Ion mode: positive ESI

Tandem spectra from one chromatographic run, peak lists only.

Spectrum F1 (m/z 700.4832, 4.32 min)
133.0832 : 368
163.1082 : 160
187.1328 : 174
199.1332 : 1000
213.1435 : 198
215.1241 : 354
239.1620 : 618
275.1412 : 170
321.2504 : 177
367.2081 : 208
369.1797 : 177
375.1984 : 194
547.3392 : 312
690.8922 : 205
697.3674 : 295
698.3412 : 181
698.3725 : 319
700.4833 : 899

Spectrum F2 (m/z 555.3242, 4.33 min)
89.0579 : 67
109.1000 : 46
111.0800 : 46
133.0841 : 73
155.1044 : 46
177.1112 : 60
184.0734 : 202
199.1348 : 88
239.1647 : 56
240.1704 : 44
277.2193 : 102
321.2365 : 46
464.2558 : 79
552.3167 : 405
552.8169 : 292
553.3250 : 115
553.8193 : 61
555.3234 : 1000

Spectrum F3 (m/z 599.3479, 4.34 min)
81.0688 : 67
133.0860 : 109
199.1325 : 72
201.1099 : 91
215.1276 : 103
239.1615 : 118
277.2196 : 73
321.2368 : 70
349.1775 : 59
415.2277 : 55
520.3116 : 97
520.8148 : 69
596.3389 : 440
596.8447 : 219
597.2917 : 232
597.3381 : 292
597.8442 : 111
599.3505 : 1000

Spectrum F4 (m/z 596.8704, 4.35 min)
89.0595 : 489
133.0844 : 415
155.1012 : 348
177.1132 : 411
199.1337 : 737
233.0693 : 270
239.1595 : 489
277.2177 : 348
321.2411 : 485
367.2103 : 289
520.2869 : 292
520.8046 : 404
578.3221 : 285
581.3317 : 274
587.3375 : 374
593.3317 : 296
594.3319 : 381
595.3304 : 1000

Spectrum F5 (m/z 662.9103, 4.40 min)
133.0940 : 329
177.1072 : 310
189.0408 : 329
199.1295 : 519
215.1277 : 529
221.1192 : 291
233.0662 : 357
239.1640 : 719
277.2156 : 376
339.2512 : 329
415.2563 : 281
575.3486 : 367
586.3458 : 1000
586.8354 : 362
636.8824 : 448
659.3899 : 410
660.3885 : 457
661.3942 : 833

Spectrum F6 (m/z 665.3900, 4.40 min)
89.0575 : 62
133.0849 : 109
199.1319 : 106
215.1270 : 51
239.1658 : 36
277.2127 : 38
321.2441 : 45
566.3253 : 50
574.3304 : 38
586.3458 : 56
586.8438 : 51
636.3868 : 75
636.8998 : 39
662.3825 : 290
662.8851 : 300
663.3997 : 139
663.8604 : 49
665.3909 : 1000

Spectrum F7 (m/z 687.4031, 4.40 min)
89.0537 : 44
133.0846 : 106
199.1359 : 105
215.1292 : 65
239.1637 : 65
277.2312 : 41
321.1224 : 48
321.2408 : 75
412.2338 : 48
608.3490 : 52
608.8612 : 104
658.3993 : 70
658.8976 : 45
684.3901 : 274
684.8974 : 207
685.3975 : 167
685.8955 : 76
687.4033 : 1000

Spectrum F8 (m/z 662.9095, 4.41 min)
89.0603 : 764
133.0874 : 1000
199.1316 : 606
215.1324 : 545
239.1644 : 964
277.2179 : 412
321.1116 : 436
339.2545 : 509
467.2790 : 340
586.3444 : 455
653.3858 : 521
659.3984 : 667
659.8693 : 582
660.3531 : 533
660.3927 : 436
661.3347 : 691
661.3800 : 952
661.4056 : 934

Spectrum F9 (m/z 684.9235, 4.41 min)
89.0583 : 327
177.1128 : 354
199.1355 : 856
239.1685 : 366
321.2528 : 288
345.1656 : 230
588.3491 : 268
596.8461 : 233
608.8572 : 335
625.3585 : 374
657.3792 : 284
658.8933 : 292
681.3299 : 237
681.3852 : 237
682.4020 : 369
683.3217 : 350
683.3838 : 319
684.9219 : 1000

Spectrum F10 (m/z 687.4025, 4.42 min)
89.0579 : 64
199.1339 : 89
200.1400 : 35
215.1276 : 89
277.2142 : 37
321.2439 : 61
339.2497 : 36
405.2322 : 36
588.3452 : 42
608.3540 : 100
658.4064 : 58
658.9048 : 51
659.9079 : 33
684.3881 : 288
684.8976 : 211
685.4027 : 177
685.9014 : 55
687.4029 : 1000

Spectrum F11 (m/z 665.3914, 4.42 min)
89.0606 : 79
133.0861 : 54
177.1131 : 57
199.1349 : 91
215.1281 : 45
239.1615 : 45
277.2167 : 74
321.2489 : 81
437.2397 : 45
455.2198 : 45
566.3333 : 60
586.3459 : 44
626.3436 : 43
662.3813 : 295
662.8776 : 310
663.3808 : 217
663.8797 : 88
665.3897 : 1000

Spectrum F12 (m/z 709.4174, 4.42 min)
89.0581 : 102
133.0844 : 96
151.1113 : 64
199.1298 : 67
215.1212 : 59
221.1435 : 83
239.1619 : 205
321.2407 : 70
339.2435 : 52
485.2083 : 52
543.3100 : 60
561.3185 : 56
569.3118 : 58
706.4014 : 194
706.9142 : 432
707.4012 : 235
707.8708 : 67
709.4115 : 1000

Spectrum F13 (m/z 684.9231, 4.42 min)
83.0486 : 305
133.0848 : 955
173.1343 : 250
177.1133 : 365
187.1325 : 250
199.1310 : 770
239.1631 : 635
321.2442 : 375
339.2530 : 345
366.1979 : 250
437.2393 : 330
605.8843 : 270
667.4075 : 370
681.3759 : 325
682.4006 : 290
682.8591 : 260
683.3911 : 515
684.9246 : 1000

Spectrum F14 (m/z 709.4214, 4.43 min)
89.0574 : 64
184.0721 : 53
199.1319 : 91
205.1255 : 47
215.1270 : 56
239.1589 : 119
277.2142 : 65
321.2453 : 82
610.3559 : 62
610.8651 : 77
630.8703 : 127
680.4257 : 56
680.9166 : 68
706.4061 : 323
706.9142 : 264
707.4268 : 192
707.8749 : 65
709.4164 : 1000

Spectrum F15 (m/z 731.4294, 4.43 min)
133.0865 : 143
177.1125 : 71
199.1294 : 72
211.0604 : 65
215.1253 : 184
221.1417 : 68
227.1274 : 72
239.1619 : 89
321.2400 : 66
357.2552 : 84
703.4287 : 115
719.3889 : 81
727.8655 : 81
728.4181 : 329
728.9273 : 268
729.4183 : 376
729.9233 : 140
731.4269 : 1000

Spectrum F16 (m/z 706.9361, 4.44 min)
121.0996 : 255
151.0763 : 255
151.1131 : 250
184.0737 : 275
199.1330 : 760
215.1285 : 1000
229.1417 : 368
239.1683 : 382
321.2424 : 480
337.2211 : 240
365.1854 : 265
429.2448 : 299
703.4219 : 706
703.8857 : 255
704.3739 : 593
704.4199 : 471
705.3253 : 309
705.3992 : 809

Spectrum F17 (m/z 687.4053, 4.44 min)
89.0581 : 76
133.0853 : 122
199.1318 : 72
215.1281 : 98
221.1362 : 58
227.1287 : 61
239.1624 : 119
321.2455 : 157
339.2505 : 93
608.8571 : 65
649.3909 : 83
655.3966 : 57
658.4055 : 65
684.3392 : 64
684.3919 : 388
684.8959 : 223
685.3871 : 251
687.4044 : 1000

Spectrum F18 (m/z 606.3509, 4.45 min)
133.0830 : 328
139.0745 : 344
177.1095 : 175
201.1132 : 645
213.1090 : 189
215.1254 : 1000
216.1373 : 208
217.1413 : 186
227.1255 : 553
249.1483 : 200
259.1577 : 206
415.2240 : 181
519.3001 : 195
603.3130 : 595
603.3794 : 383
603.8208 : 481
604.3237 : 331
604.8135 : 197

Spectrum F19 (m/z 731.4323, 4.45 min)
133.0813 : 87
163.1091 : 87
177.1112 : 78
184.0735 : 69
199.1347 : 110
239.1557 : 81
277.2183 : 65
321.2441 : 70
585.3337 : 67
632.3640 : 75
652.8846 : 79
698.3917 : 69
722.3740 : 68
728.4204 : 346
728.9255 : 217
729.4236 : 204
729.4915 : 106
731.4301 : 1000

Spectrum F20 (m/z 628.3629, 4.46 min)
114.0696 : 196
165.0890 : 199
171.1026 : 196
199.1331 : 389
201.1117 : 630
213.1136 : 328
215.1302 : 1000
227.1267 : 196
245.1353 : 219
333.1936 : 238
337.2340 : 219
395.2058 : 225
608.3380 : 235
608.3829 : 289
625.3320 : 646
625.8374 : 315
626.3229 : 582
626.8518 : 264

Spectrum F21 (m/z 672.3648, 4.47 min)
133.0840 : 310
201.1110 : 354
215.1286 : 533
227.1316 : 159
229.1513 : 168
241.1422 : 111
245.1449 : 201
309.1868 : 138
371.2267 : 105
415.2200 : 122
625.3375 : 148
652.3538 : 157
652.8674 : 201
669.3371 : 541
669.3876 : 269
669.8801 : 528
670.3680 : 668
672.3644 : 1000

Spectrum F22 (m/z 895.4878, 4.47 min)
169.1220 : 35
184.0724 : 28
192.1435 : 21
201.1127 : 23
215.1223 : 21
216.1295 : 23
259.1518 : 34
294.1280 : 24
347.2205 : 22
439.2357 : 24
451.2202 : 24
481.2446 : 20
707.3610 : 28
891.5255 : 39
892.4775 : 22
892.5649 : 21
893.5175 : 34
895.4912 : 1000

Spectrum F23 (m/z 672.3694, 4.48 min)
89.0591 : 276
133.0840 : 215
157.0869 : 104
171.0984 : 99
199.1327 : 123
201.1122 : 205
215.1265 : 283
245.1393 : 125
253.1484 : 104
259.1504 : 99
346.1964 : 87
421.2316 : 89
652.3726 : 172
655.3381 : 116
669.3466 : 276
669.8835 : 188
670.3825 : 285
672.3602 : 1000

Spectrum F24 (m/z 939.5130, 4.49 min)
155.1040 : 11
188.1298 : 11
215.1283 : 51
216.1288 : 19
283.0851 : 12
309.1245 : 11
453.2477 : 19
493.2430 : 16
511.2354 : 11
523.2886 : 13
627.2673 : 12
767.3912 : 11
935.5688 : 72
935.6368 : 18
936.4877 : 23
936.5725 : 27
937.5588 : 41
939.5151 : 1000

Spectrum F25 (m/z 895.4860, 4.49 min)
89.0576 : 21
184.0746 : 20
215.1244 : 32
216.1357 : 31
243.1233 : 23
251.1955 : 17
304.1953 : 18
463.2885 : 17
475.2629 : 23
535.2711 : 22
707.4143 : 20
856.4974 : 20
891.5150 : 39
892.5038 : 38
892.5341 : 41
893.4749 : 40
893.5379 : 41
895.4877 : 1000

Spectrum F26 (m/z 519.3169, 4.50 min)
125.0948 : 609
157.1236 : 539
199.1313 : 226
205.1208 : 222
217.1426 : 255
227.1333 : 214
245.1337 : 226
341.1935 : 276
355.2126 : 243
359.2045 : 255
373.2228 : 490
387.2357 : 222
441.2492 : 214
501.3146 : 485
502.3029 : 379
516.3089 : 218
517.2823 : 839
517.3071 : 1000

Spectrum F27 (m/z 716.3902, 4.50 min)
89.0583 : 134
133.0880 : 210
175.0976 : 94
177.1069 : 98
201.1045 : 115
205.0184 : 99
215.1301 : 398
243.1323 : 103
259.1585 : 101
303.1786 : 94
415.2416 : 105
687.8934 : 94
699.3714 : 96
713.3220 : 149
713.3780 : 256
713.9090 : 243
714.3893 : 250
716.3864 : 1000

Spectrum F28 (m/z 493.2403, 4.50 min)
89.0590 : 56
123.0812 : 52
125.0969 : 74
143.1095 : 51
157.1028 : 42
199.1331 : 42
249.1097 : 106
267.1245 : 43
301.1618 : 41
305.1351 : 88
476.3080 : 44
477.3235 : 46
483.2607 : 58
490.2130 : 44
491.2043 : 42
491.2598 : 148
491.2929 : 192
493.2405 : 1000

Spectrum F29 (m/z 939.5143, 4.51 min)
215.1266 : 123
259.1523 : 17
278.0727 : 16
287.1531 : 17
351.1829 : 15
396.1824 : 26
493.2219 : 14
500.2397 : 21
579.2847 : 18
599.2350 : 17
652.2061 : 16
751.4179 : 31
935.4849 : 33
935.5510 : 59
936.4884 : 15
936.5573 : 23
937.5194 : 51
939.5121 : 1000

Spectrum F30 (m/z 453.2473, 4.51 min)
101.0578 : 84
113.0582 : 87
135.1181 : 91
153.0896 : 91
157.1239 : 182
167.1071 : 109
195.0980 : 93
199.1340 : 93
209.1191 : 167
228.1061 : 87
253.1483 : 84
265.1415 : 122
290.1750 : 82
437.2687 : 91
450.2704 : 140
451.2312 : 238
451.2636 : 229
453.2442 : 1000

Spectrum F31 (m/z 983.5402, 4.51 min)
89.0578 : 10
215.1286 : 79
216.1320 : 15
228.0681 : 13
271.1659 : 9
303.1746 : 11
347.2044 : 11
359.1948 : 12
481.2365 : 12
509.2215 : 13
510.1982 : 10
583.2860 : 12
795.4283 : 16
979.5055 : 15
979.5728 : 61
980.5928 : 24
981.5838 : 27
983.5422 : 1000

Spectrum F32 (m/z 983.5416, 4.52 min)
124.0807 : 12
184.0699 : 13
215.1310 : 31
259.1507 : 18
299.1579 : 12
303.1797 : 16
358.1650 : 12
433.2251 : 13
529.3542 : 16
601.2316 : 12
627.2699 : 13
795.4371 : 31
979.5214 : 29
979.5775 : 56
980.5021 : 17
980.5922 : 18
981.5272 : 44
983.5411 : 1000

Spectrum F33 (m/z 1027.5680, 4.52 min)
133.0875 : 12
215.1258 : 57
216.1327 : 20
259.1508 : 20
260.1601 : 11
267.1394 : 9
303.1728 : 19
304.1709 : 9
391.2318 : 9
493.2472 : 11
712.3953 : 11
839.4567 : 18
1023.6166 : 60
1024.5190 : 13
1024.6111 : 18
1025.5632 : 26
1025.6141 : 41
1027.5674 : 1000

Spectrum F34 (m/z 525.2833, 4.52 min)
85.0632 : 105
89.0572 : 129
125.0966 : 222
133.0870 : 277
169.1225 : 130
189.1164 : 175
199.1308 : 132
215.1286 : 826
259.1502 : 175
303.1796 : 142
420.2333 : 130
505.2818 : 122
505.7921 : 159
507.3468 : 117
522.2734 : 501
522.7708 : 404
523.2906 : 329
525.2773 : 1000

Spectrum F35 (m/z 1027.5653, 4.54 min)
121.0988 : 13
215.1262 : 127
216.1283 : 23
259.1581 : 11
303.1816 : 15
538.2764 : 12
561.3097 : 11
583.3132 : 12
733.8906 : 12
839.4667 : 24
1023.4702 : 14
1023.5269 : 17
1023.5498 : 16
1023.6191 : 46
1024.5498 : 11
1024.6211 : 27
1025.5714 : 41
1027.5667 : 1000

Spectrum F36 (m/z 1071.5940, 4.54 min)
215.1266 : 67
216.1320 : 24
303.1794 : 14
304.1986 : 13
311.1389 : 10
347.2045 : 18
522.2864 : 12
633.8727 : 10
883.4868 : 12
1067.5037 : 10
1067.5648 : 16
1067.6321 : 51
1068.5500 : 9
1068.6653 : 28
1069.5630 : 14
1069.6484 : 43
1070.0936 : 9
1071.5934 : 1000

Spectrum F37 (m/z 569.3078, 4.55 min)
89.0586 : 65
121.0715 : 38
133.0843 : 70
171.1021 : 60
189.1134 : 56
199.1341 : 56
215.1265 : 432
216.1295 : 85
303.1759 : 54
347.2028 : 39
540.3052 : 31
549.3104 : 67
549.8068 : 48
566.2914 : 241
566.3572 : 46
566.7952 : 174
567.3119 : 179
569.3038 : 1000

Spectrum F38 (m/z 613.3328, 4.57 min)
89.0569 : 87
97.1009 : 52
133.0835 : 46
171.0976 : 83
177.1106 : 47
189.1121 : 65
215.1278 : 596
216.1309 : 64
259.1525 : 50
303.1792 : 41
519.3065 : 46
593.3311 : 75
594.3433 : 38
610.3242 : 264
610.8474 : 127
611.3315 : 210
611.8243 : 47
613.3307 : 1000

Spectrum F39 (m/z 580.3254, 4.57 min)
89.0584 : 147
123.0805 : 86
125.0942 : 77
133.0851 : 167
135.1172 : 81
139.1107 : 74
171.1004 : 87
189.1116 : 76
199.1305 : 115
215.1257 : 1000
216.1317 : 146
227.1246 : 74
486.2715 : 145
571.3190 : 95
576.8392 : 142
577.3301 : 583
577.8400 : 202
578.3552 : 185

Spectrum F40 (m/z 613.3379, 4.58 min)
89.0589 : 55
125.0951 : 54
133.0847 : 89
177.1120 : 61
189.1133 : 68
197.1166 : 35
215.1273 : 548
216.1322 : 85
259.1537 : 46
303.1793 : 44
391.2375 : 37
508.2850 : 43
593.3350 : 65
610.3188 : 239
610.8442 : 193
611.3426 : 186
611.8323 : 63
613.3314 : 1000

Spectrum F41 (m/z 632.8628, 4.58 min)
121.0742 : 95
133.0838 : 234
171.1044 : 88
177.1083 : 79
197.1222 : 68
215.1275 : 1000
216.1302 : 121
259.1574 : 102
303.1825 : 90
347.2095 : 100
562.3119 : 72
615.3021 : 70
615.3432 : 152
615.8452 : 124
629.3114 : 94
629.3455 : 184
630.3662 : 121
631.3612 : 345

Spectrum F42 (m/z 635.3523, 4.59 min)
89.0615 : 48
125.0947 : 100
133.0875 : 93
171.1019 : 59
177.1122 : 52
189.1109 : 66
197.1173 : 58
199.1345 : 48
215.1274 : 706
216.1315 : 161
227.1289 : 47
259.1566 : 48
303.1828 : 57
615.8586 : 47
632.3347 : 159
632.8348 : 214
633.3575 : 216
635.3440 : 1000

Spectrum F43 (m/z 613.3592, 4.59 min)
83.0860 : 54
89.0586 : 97
121.0748 : 122
133.0864 : 79
171.0988 : 60
177.1113 : 81
189.1149 : 93
215.1277 : 1000
216.1345 : 105
259.1544 : 112
303.1813 : 79
347.2074 : 53
409.2386 : 49
429.2032 : 69
593.3346 : 68
610.3190 : 174
610.8430 : 112
611.3373 : 224

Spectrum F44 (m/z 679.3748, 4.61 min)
121.0733 : 47
125.0965 : 60
133.0865 : 82
177.1110 : 63
189.1106 : 52
199.1316 : 60
215.1272 : 610
216.1310 : 76
217.1365 : 42
259.1542 : 51
303.1777 : 92
347.2052 : 38
659.3873 : 43
659.8808 : 56
676.3603 : 180
676.8802 : 284
677.3838 : 213
679.3666 : 1000

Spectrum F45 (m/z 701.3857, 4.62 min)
89.0576 : 53
125.0958 : 101
133.0850 : 50
171.1023 : 73
171.1384 : 48
189.1116 : 47
199.1334 : 50
213.1105 : 50
215.1282 : 730
216.1330 : 49
229.1404 : 48
259.1548 : 69
681.3804 : 62
698.3814 : 186
698.9025 : 236
699.3933 : 306
699.8489 : 76
701.3839 : 1000

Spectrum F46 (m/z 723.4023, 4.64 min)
89.0588 : 112
133.0838 : 107
171.0989 : 64
177.1124 : 85
184.0688 : 105
215.1274 : 831
216.1298 : 105
259.1597 : 73
303.1807 : 61
347.1974 : 76
359.2016 : 80
703.4011 : 82
713.4241 : 75
720.3858 : 251
720.9072 : 357
721.4102 : 371
721.8828 : 77
723.3942 : 1000

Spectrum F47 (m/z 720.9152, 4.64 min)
87.0442 : 191
133.0868 : 263
145.0850 : 83
171.1392 : 100
177.1118 : 144
184.0664 : 79
189.1131 : 83
215.1268 : 1000
216.1313 : 172
259.1562 : 108
712.8987 : 91
717.4090 : 210
717.9000 : 83
718.3698 : 119
718.4319 : 190
718.8774 : 96
719.4108 : 347
720.9219 : 210

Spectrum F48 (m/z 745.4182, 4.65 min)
89.0586 : 234
125.0948 : 109
133.0849 : 137
169.1249 : 104
177.1120 : 161
197.1211 : 127
201.1259 : 87
215.1282 : 812
251.0835 : 87
285.1756 : 87
347.2099 : 99
725.4147 : 91
741.9286 : 87
742.4024 : 164
742.9296 : 430
743.4189 : 313
743.9032 : 224
745.4078 : 1000

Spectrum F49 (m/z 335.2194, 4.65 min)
93.0531 : 48
111.0843 : 77
151.0955 : 46
171.0311 : 51
171.1340 : 58
171.1570 : 51
179.0418 : 48
181.0520 : 48
183.1364 : 48
197.0471 : 51
242.2583 : 51
243.2609 : 49
254.2430 : 49
317.2125 : 60
326.1545 : 55
333.1640 : 95
333.2110 : 78
335.2208 : 1000

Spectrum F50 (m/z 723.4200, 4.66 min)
89.0587 : 248
131.0658 : 181
133.0884 : 374
171.1359 : 406
177.1130 : 239
184.0719 : 487
197.1172 : 271
215.1276 : 1000
259.1534 : 329
410.1966 : 197
546.2763 : 174
579.3597 : 181
703.4058 : 239
720.4097 : 432
720.8853 : 310
720.9202 : 355
721.4214 : 980
721.8807 : 226

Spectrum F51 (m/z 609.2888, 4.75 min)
89.0582 : 104
133.0881 : 132
144.0749 : 67
171.1043 : 71
177.1097 : 96
199.1372 : 88
215.1306 : 97
337.2282 : 77
421.1844 : 104
423.1964 : 114
435.1980 : 93
571.3273 : 86
605.8177 : 86
606.3393 : 125
606.3960 : 70
606.8174 : 76
607.3364 : 235
609.2908 : 1000

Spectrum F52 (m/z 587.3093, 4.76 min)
107.0840 : 216
133.0844 : 187
189.1162 : 181
213.1182 : 261
227.1281 : 471
245.1358 : 207
395.2032 : 172
399.1983 : 264
401.2171 : 244
414.2251 : 299
415.2312 : 279
549.3461 : 221
569.2917 : 581
570.3048 : 207
583.8268 : 175
584.3113 : 1000
584.8428 : 178
585.3378 : 474

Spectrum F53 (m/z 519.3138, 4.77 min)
123.1210 : 35
125.0994 : 55
143.0749 : 26
171.1367 : 83
189.1080 : 26
199.1337 : 31
209.1255 : 27
215.0936 : 25
217.1469 : 40
359.2443 : 84
385.2164 : 23
431.2715 : 36
501.3364 : 33
503.3342 : 29
516.3043 : 34
517.2853 : 149
517.3072 : 152
519.3167 : 1000

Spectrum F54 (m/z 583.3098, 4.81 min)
125.0937 : 28
133.0901 : 47
171.1385 : 119
177.1146 : 35
199.1306 : 53
211.0987 : 29
215.1281 : 51
216.1300 : 30
388.2059 : 29
395.2028 : 96
396.2078 : 38
409.2222 : 49
423.1996 : 48
580.3136 : 61
580.3527 : 41
580.8251 : 70
581.3193 : 73
583.3108 : 1000

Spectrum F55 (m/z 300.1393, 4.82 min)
81.0655 : 425
83.0840 : 525
93.0687 : 438
95.0863 : 400
97.1016 : 550
119.0864 : 363
134.1181 : 375
171.1020 : 1000
191.0940 : 375
201.0832 : 425
241.1831 : 387
244.0980 : 375
245.1880 : 387
267.2009 : 375
280.2640 : 425
290.1374 : 413
298.2856 : 425
298.3068 : 387

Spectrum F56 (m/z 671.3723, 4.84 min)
89.0587 : 151
133.0849 : 165
171.1367 : 292
172.1407 : 172
197.1219 : 146
199.1340 : 344
215.1282 : 368
216.1321 : 153
227.1270 : 363
487.2586 : 149
639.3191 : 149
651.3805 : 212
657.3454 : 189
668.3679 : 483
668.8911 : 663
669.3489 : 559
669.3707 : 576
671.3744 : 1000

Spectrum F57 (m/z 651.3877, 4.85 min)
133.0877 : 46
177.1137 : 63
199.1352 : 78
213.1185 : 50
215.1249 : 195
216.1300 : 73
227.1292 : 57
323.2568 : 121
407.2427 : 49
415.2422 : 63
613.3650 : 63
633.3480 : 62
648.3729 : 135
648.8535 : 100
648.9005 : 60
649.3596 : 454
649.8619 : 253
651.3923 : 1000

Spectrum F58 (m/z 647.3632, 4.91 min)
89.0602 : 131
125.0951 : 214
133.0852 : 175
199.1323 : 125
213.1179 : 127
227.1250 : 322
243.1617 : 171
245.1395 : 188
401.2132 : 163
415.2394 : 184
441.2498 : 225
442.2548 : 125
459.2614 : 323
591.3096 : 125
609.3292 : 212
627.3414 : 192
644.3653 : 129
645.4180 : 1000

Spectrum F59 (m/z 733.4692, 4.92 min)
133.0876 : 101
184.0715 : 113
188.0655 : 68
199.1375 : 101
215.1300 : 177
227.1397 : 65
261.1361 : 67
293.2123 : 67
371.2143 : 68
684.4107 : 68
727.5570 : 63
730.4124 : 213
730.5233 : 97
730.9081 : 123
731.4314 : 269
731.5197 : 110
731.8765 : 83
733.4734 : 1000

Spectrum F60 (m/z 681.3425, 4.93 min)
133.0832 : 102
177.1073 : 141
199.1333 : 187
215.1273 : 230
227.1329 : 122
239.1635 : 151
383.2161 : 82
437.2109 : 149
493.2421 : 163
585.3406 : 98
621.3287 : 75
661.3592 : 102
677.8702 : 198
678.3692 : 286
678.8842 : 165
679.3253 : 323
679.3934 : 504
681.3439 : 1000

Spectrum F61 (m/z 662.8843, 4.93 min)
171.1028 : 401
215.1282 : 333
227.1259 : 644
245.1408 : 306
265.1440 : 333
415.2314 : 501
416.2346 : 243
435.2368 : 361
453.2455 : 352
454.2491 : 215
605.3303 : 376
606.3326 : 222
623.3413 : 297
659.3974 : 497
660.3788 : 596
661.3303 : 277
661.3754 : 422
662.8888 : 1000

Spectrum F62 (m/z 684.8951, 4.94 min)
81.0683 : 145
133.0880 : 200
171.1012 : 168
184.0747 : 140
199.1301 : 198
211.0958 : 166
215.1268 : 551
221.1395 : 260
227.1311 : 182
235.1648 : 154
245.1311 : 166
323.2545 : 286
655.4135 : 143
681.3413 : 982
681.9045 : 180
682.3541 : 749
683.3531 : 417
684.8964 : 1000

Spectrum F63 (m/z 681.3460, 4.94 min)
89.0580 : 294
125.0974 : 138
189.1107 : 187
199.1293 : 161
215.1267 : 261
227.1350 : 152
239.1649 : 129
277.2156 : 132
605.3492 : 247
665.3580 : 169
677.8706 : 153
678.3356 : 185
678.3836 : 220
678.8986 : 339
679.3307 : 360
679.4064 : 273
679.4577 : 180
681.3506 : 1000

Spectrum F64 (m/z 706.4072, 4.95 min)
133.0850 : 169
171.1029 : 92
184.0722 : 115
215.1294 : 325
277.2158 : 115
321.2444 : 150
337.2352 : 110
644.3445 : 134
661.4022 : 80
694.8926 : 121
695.4049 : 80
702.8962 : 80
703.4101 : 448
703.9197 : 105
704.3881 : 160
704.4250 : 224
704.8725 : 108
706.4069 : 1000

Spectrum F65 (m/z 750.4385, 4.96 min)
135.1148 : 192
145.0884 : 112
177.1079 : 137
199.1395 : 160
215.1249 : 480
245.1425 : 162
517.2798 : 130
602.3458 : 167
729.4343 : 137
735.3954 : 197
740.9263 : 114
746.9166 : 149
747.4031 : 281
747.4563 : 641
747.9343 : 181
748.4338 : 336
748.4595 : 407
750.4423 : 1000

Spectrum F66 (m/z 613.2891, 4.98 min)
133.0864 : 190
143.1084 : 122
171.1001 : 163
177.1148 : 104
199.1353 : 141
209.0490 : 115
227.0568 : 141
227.1286 : 203
241.1447 : 139
245.0688 : 94
355.2148 : 96
394.2081 : 98
425.1858 : 313
426.1938 : 125
453.1793 : 139
610.3249 : 224
611.3266 : 534
613.2949 : 1000

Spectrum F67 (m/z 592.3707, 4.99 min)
125.0962 : 391
171.1020 : 308
177.1167 : 212
189.1127 : 316
227.1277 : 688
228.1286 : 217
245.1394 : 265
369.2280 : 295
387.2404 : 1000
401.2210 : 204
409.2211 : 456
415.2296 : 391
416.2392 : 312
539.3242 : 261
557.3300 : 694
589.3715 : 268
590.3436 : 671
590.8492 : 214

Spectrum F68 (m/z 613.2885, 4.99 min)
89.0594 : 240
133.0845 : 115
153.0887 : 154
199.0623 : 137
215.1260 : 192
227.1276 : 117
245.1390 : 121
283.0886 : 148
311.1836 : 113
425.1887 : 249
426.1913 : 106
453.1773 : 113
597.3436 : 183
606.3383 : 115
609.8505 : 148
610.3496 : 455
611.3102 : 718
613.2922 : 1000

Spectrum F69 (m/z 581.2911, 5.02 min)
125.0955 : 162
177.1115 : 62
221.1143 : 58
259.1544 : 66
276.1224 : 56
277.1784 : 59
283.1639 : 66
351.2173 : 61
397.2456 : 65
407.1943 : 66
408.2066 : 55
421.2270 : 61
423.1940 : 105
547.3696 : 62
578.3433 : 132
578.4024 : 62
579.3149 : 316
581.2924 : 1000

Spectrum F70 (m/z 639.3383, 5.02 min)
133.0829 : 184
149.0969 : 133
178.1252 : 112
184.0776 : 125
199.1313 : 119
209.0518 : 136
215.1284 : 193
227.1287 : 184
229.1452 : 117
299.1852 : 133
429.2473 : 133
473.2349 : 117
635.3844 : 140
635.8758 : 148
636.3686 : 320
637.3172 : 430
637.6650 : 136
639.3328 : 1000

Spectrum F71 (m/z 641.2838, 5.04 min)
151.1130 : 95
189.1131 : 109
199.1308 : 95
209.0493 : 118
227.0611 : 130
227.1273 : 246
245.0684 : 274
245.1061 : 93
263.0785 : 91
301.0974 : 116
401.2176 : 129
453.1806 : 455
455.2197 : 90
471.1901 : 115
625.3214 : 140
638.3864 : 129
639.3339 : 435
641.2862 : 1000

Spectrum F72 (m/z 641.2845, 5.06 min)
171.1019 : 244
209.0489 : 145
213.1126 : 101
227.0578 : 242
227.1257 : 307
228.1302 : 117
245.0696 : 168
263.0767 : 107
397.1516 : 90
401.2145 : 102
453.1783 : 364
454.1814 : 111
455.2259 : 97
469.2389 : 90
471.1913 : 206
639.3306 : 281
639.3691 : 244
641.2831 : 1000

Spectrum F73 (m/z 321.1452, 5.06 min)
97.0979 : 204
107.0462 : 204
143.1078 : 152
151.0762 : 457
153.0244 : 181
175.0748 : 190
176.0834 : 575
177.0883 : 284
189.0951 : 184
209.0510 : 170
227.0576 : 764
243.1046 : 296
245.0690 : 1000
247.0756 : 170
263.0800 : 374
281.1172 : 175
301.0955 : 261
321.1443 : 489

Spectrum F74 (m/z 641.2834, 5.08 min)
89.0601 : 78
199.1320 : 103
215.1262 : 144
227.0600 : 156
227.1282 : 300
245.0679 : 139
383.2048 : 107
437.2177 : 84
453.1795 : 353
454.1847 : 93
471.1879 : 93
623.3394 : 103
625.3317 : 78
637.8486 : 87
638.3486 : 123
638.4052 : 141
639.3480 : 365
641.2838 : 1000
